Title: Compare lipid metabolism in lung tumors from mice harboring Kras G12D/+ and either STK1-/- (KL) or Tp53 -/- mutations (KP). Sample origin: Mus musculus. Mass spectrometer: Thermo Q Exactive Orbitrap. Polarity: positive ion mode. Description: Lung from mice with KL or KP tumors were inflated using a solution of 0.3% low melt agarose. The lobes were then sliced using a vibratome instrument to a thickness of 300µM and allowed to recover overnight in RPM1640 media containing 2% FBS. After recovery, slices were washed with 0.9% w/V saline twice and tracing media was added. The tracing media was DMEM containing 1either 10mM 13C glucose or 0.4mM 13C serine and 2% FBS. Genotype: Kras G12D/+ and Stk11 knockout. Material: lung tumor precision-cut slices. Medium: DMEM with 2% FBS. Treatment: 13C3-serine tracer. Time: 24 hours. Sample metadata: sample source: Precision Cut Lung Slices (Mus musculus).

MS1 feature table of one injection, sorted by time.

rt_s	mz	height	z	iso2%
770	1534.178	2.7e6	1	64
770	1584.230	2.2e6	1	52
770	1575.270	1.6e6	-	-
770	1586.200	9.5e5	-	-
770	691.529	9.2e5	-	-
770	606.554	1.6e6	-	-
770	655.566	1.0e6	-	-
770	1524.136	9.7e5	1	-
770	1561.233	8.3e5	-	-
770	847.604	6.1e5	-	-
771	749.578	4.0e6	1	-
771	1626.241	3.5e6	1	59
771	730.575	3.3e6	-	-
771	735.607	2.0e6	-	-
771	1563.221	1.2e6	1	-
771	1610.249	1.2e6	-	-
771	605.526	8.0e5	-	-
771	769.622	6.3e6	1	18
771	1557.231	2.7e6	-	-
771	1584.188	1.8e6	1	-
771	574.555	1.6e6	-	-
771	1589.236	1.4e6	1	-
771	710.563	1.2e6	-	-
771	592.566	1.1e6	1	-
771	770.558	1.0e6	-	-
771	646.540	1.0e6	-	-
771	1597.318	7.8e5	-	-
771	1507.187	7.7e5	-	-
772	808.666	5.3e6	1	22
772	1607.244	2.6e6	1	62
772	861.617	1.1e6	-	-
772	758.606	7.7e5	-	-
772	766.611	3.7e6	1	14
772	1573.262	2.4e6	1	-
772	716.559	1.7e6	-	-
773	1649.293	2.3e6	1	55
773	1545.232	1.8e6	1	67
773	1591.245	1.1e6	-	-
773	1572.250	8.9e5	-	-
773	791.658	7.8e5	-	-
773	1621.259	6.6e5	-	-
773	759.610	6.3e5	-	-
773	946.719	4.2e6	1	-
773	860.613	1.8e6	-	-
773	1566.237	1.0e6	-	-
773	727.547	7.7e5	-	-
773	888.778	6.2e5	-	-
774	818.566	1.4e6	1	-
774	614.514	7.9e5	-	-
774	805.680	7.6e5	-	-
774	717.562	6.9e5	-	-
774	1571.246	8.9e5	-	-
774	1592.250	6.2e5	-	-
775	849.624	1.3e6	-	-
776	570.573	6.3e6	1	-
776	567.498	6.2e6	1	-
776	569.570	4.5e6	-	-
776	589.480	4.3e6	1	-
776	1339.883	4.1e6	1	32
776	782.596	1.6e6	-	-
776	774.637	1.5e6	1	-
776	622.540	8.0e5	-	-
776	825.646	6.9e5	-	-
776	704.578	6.8e5	-	-
776	568.566	6.7e6	-	-
776	938.663	1.9e6	1	-
776	829.696	9.9e5	-	-
776	1136.804	8.0e5	-	-
776	766.538	6.1e5	-	-
777	885.764	3.0e6	-	-
777	954.723	1.5e6	-	-
777	862.632	5.1e6	1	-
777	600.571	2.3e6	1	-
777	952.824	1.6e6	-	-
777	820.585	1.3e6	1	-
777	630.619	7.9e5	-	-
777	934.852	6.6e5	-	-
778	618.582	2.5e6	1	-
778	760.621	1.9e6	-	-
778	828.692	1.5e6	-	-
778	826.632	1.3e6	1	-
778	886.767	2.0e6	-	-
778	915.811	1.1e6	-	-
778	994.718	8.3e5	-	-
778	810.637	8.3e5	-	-
779	790.576	1.4e6	-	-
779	955.727	8.6e5	-	-
779	770.560	8.4e5	-	-
779	862.806	7.7e5	-	-
779	932.864	6.8e5	-	-
779	928.833	7.0e6	-	-
779	772.585	5.7e6	1	15
779	621.485	2.3e6	1	-
779	695.653	1.9e6	-	-
779	581.493	1.5e6	-	-
779	872.653	1.1e6	-	-
779	590.514	8.6e5	-	-
779	804.626	8.5e5	-	-
779	861.764	6.4e5	-	-
779	868.687	6.1e5	-	-
780	914.664	4.8e6	1	21
780	931.842	4.2e6	-	-
780	799.642	3.3e6	-	-
780	953.827	3.3e6	-	-
780	854.719	3.2e6	1	-
780	679.469	1.5e6	-	-
780	1021.805	1.4e6	-	-
780	872.616	1.1e6	1	-
780	806.603	6.4e5	-	-
780	574.491	6.1e5	-	-
780	980.865	3.2e6	-	-
780	1023.811	2.2e6	1	36
780	718.597	1.7e6	1	-
780	810.656	9.6e5	-	-
780	824.752	6.1e5	-	-
781	1006.879	1.1e6	-	-
781	911.781	9.5e5	-	-
781	867.683	9.0e5	-	-
781	742.574	8.1e5	-	-
781	672.556	8.1e5	-	-
781	840.575	7.7e5	-	-
781	562.555	6.3e5	-	-
781	518.369	6.2e5	-	-
781	888.647	3.9e6	1	-
781	1020.801	1.9e6	-	-
781	852.713	1.7e6	1	-
781	850.659	7.3e5	-	-
782	694.649	3.6e6	-	-
782	962.792	1.1e6	-	-
782	757.594	8.3e5	-	-
782	934.785	6.4e5	-	-
782	640.602	2.6e6	-	-
782	953.790	1.0e6	-	-
783	812.751	1.3e6	-	-
783	531.462	9.2e5	-	-
783	776.616	7.1e6	1	-
783	848.653	5.2e6	1	-
783	808.739	2.4e6	1	26
783	662.563	1.5e6	-	-
783	840.694	1.1e6	-	-
783	878.684	1.1e6	-	-
783	863.810	8.1e5	-	-
783	870.694	7.7e5	-	-
783	1000.814	7.3e5	-	-
783	645.558	7.2e5	-	-
783	1008.894	6.9e5	-	-
784	975.802	7.2e6	-	-
784	798.638	5.4e6	-	-
784	851.710	2.9e6	-	-
784	927.794	2.8e6	-	-
784	933.848	1.6e6	-	-
784	805.594	1.3e6	-	-
784	641.606	1.2e6	-	-
784	875.710	8.5e5	-	-
784	764.522	7.8e5	-	-
784	704.559	3.5e6	1	-
784	689.644	2.2e6	1	-
784	975.742	1.9e6	-	-
784	978.750	1.7e6	-	-
784	592.530	1.5e6	-	-
784	756.591	1.4e6	-	-
784	976.832	1.3e6	-	-
784	829.679	1.1e6	-	-
784	965.802	1.1e6	-	-
784	696.656	9.7e5	-	-
784	646.540	7.1e5	-	-
784	770.650	6.6e5	-	-
785	655.470	1.4e6	1	-
785	963.795	8.3e5	-	-
785	859.666	7.6e5	-	-
785	879.687	6.7e5	-	-
785	944.709	2.8e6	1	-
785	932.844	2.2e6	-	-
785	878.719	1.1e6	-	-
785	879.723	9.9e5	-	-
785	780.553	9.5e5	-	-
785	781.630	7.7e5	-	-
785	620.523	7.7e5	-	-
785	886.630	7.5e5	-	-
785	844.583	7.3e5	-	-
785	801.620	6.8e5	-	-
785	832.776	6.8e5	-	-
786	942.703	1.7e6	-	-
786	810.681	1.5e6	-	-
786	802.679	1.2e6	-	-
786	979.754	1.0e6	-	-
786	779.631	6.7e5	-	-
787	666.579	3.5e6	1	-
787	689.511	3.4e6	1	-
787	782.596	3.1e6	1	-
787	642.545	3.0e6	1	-
787	649.519	2.8e6	1	-
787	572.525	2.6e6	1	-
787	798.602	2.5e6	-	-
787	982.869	1.1e6	-	-
787	667.529	5.5e6	1	11
787	976.745	1.2e6	-	-
787	748.585	1.1e6	1	-
787	954.793	9.0e5	-	-
787	837.547	9.0e5	-	-
